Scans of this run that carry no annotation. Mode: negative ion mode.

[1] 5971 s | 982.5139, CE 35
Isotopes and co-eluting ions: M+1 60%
535.507:27 630.239:64 642.345:100 683.409:71 724.538:41 729.482:32 795.471:43 797.536:40 836.520:31 963.661:47

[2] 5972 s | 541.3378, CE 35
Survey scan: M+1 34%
367.241:10 387.653:7 411.331:5 439.481:16 481.470:43 495.343:4 496.798:5 522.410:7 523.316:100 525.259:6

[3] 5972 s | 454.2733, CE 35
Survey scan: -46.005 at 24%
408.456:100 435.384:5

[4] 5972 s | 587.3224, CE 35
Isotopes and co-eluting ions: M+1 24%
279.317:100 361.070:5 375.137:5 408.342:5 417.219:4 519.348:4 543.428:6 564.564:11 569.325:30 570.363:6

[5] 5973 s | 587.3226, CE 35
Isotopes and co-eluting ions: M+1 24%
257.115:6 279.335:100 507.529:7 525.491:4 543.440:6 545.677:7 569.380:12 570.525:12 572.266:8

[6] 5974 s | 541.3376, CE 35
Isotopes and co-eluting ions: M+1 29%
313.200:5 325.253:6 337.088:5 456.767:8 460.138:6 480.532:8 481.348:11 497.490:12 503.616:11 523.359:100

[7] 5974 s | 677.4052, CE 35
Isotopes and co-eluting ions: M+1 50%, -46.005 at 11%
519.458:12 525.076:12 555.369:33 572.715:16 589.656:12 593.176:14 601.476:13 613.379:90 631.338:100 659.365:16

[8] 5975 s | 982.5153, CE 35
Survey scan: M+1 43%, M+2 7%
621.560:20 798.705:13 850.471:11 885.554:31 918.576:12 923.948:20 928.219:100 936.006:19 964.301:17 966.850:13

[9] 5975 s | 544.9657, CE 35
269.158:7 481.085:100 499.231:8 500.323:9 501.391:7 526.426:7 527.380:6 529.698:4

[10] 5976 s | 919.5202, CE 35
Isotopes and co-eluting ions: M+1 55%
413.406:6 431.336:8 487.417:11 505.358:19 755.554:5 773.518:100

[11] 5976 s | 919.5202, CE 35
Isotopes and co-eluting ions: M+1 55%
413.343:5 431.365:9 487.375:11 505.396:17 506.388:4 755.550:6 773.532:100 774.551:39

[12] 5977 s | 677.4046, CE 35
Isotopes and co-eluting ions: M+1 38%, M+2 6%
497.512:14 537.456:13 555.146:33 583.427:19 613.441:55 617.557:17 631.325:100 633.747:16 641.588:21 659.566:36

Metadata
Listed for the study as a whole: Petroselinum crispum, blank sample
Acquired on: LTQ-FT (Thermo Fisher Scientific)
Run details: cultivar: Paramount; organism: Petroselinum crispum; treatment: cultivation shelf grown; tissue: shoot
Dataset: LC-MS analysis of parsley
Repository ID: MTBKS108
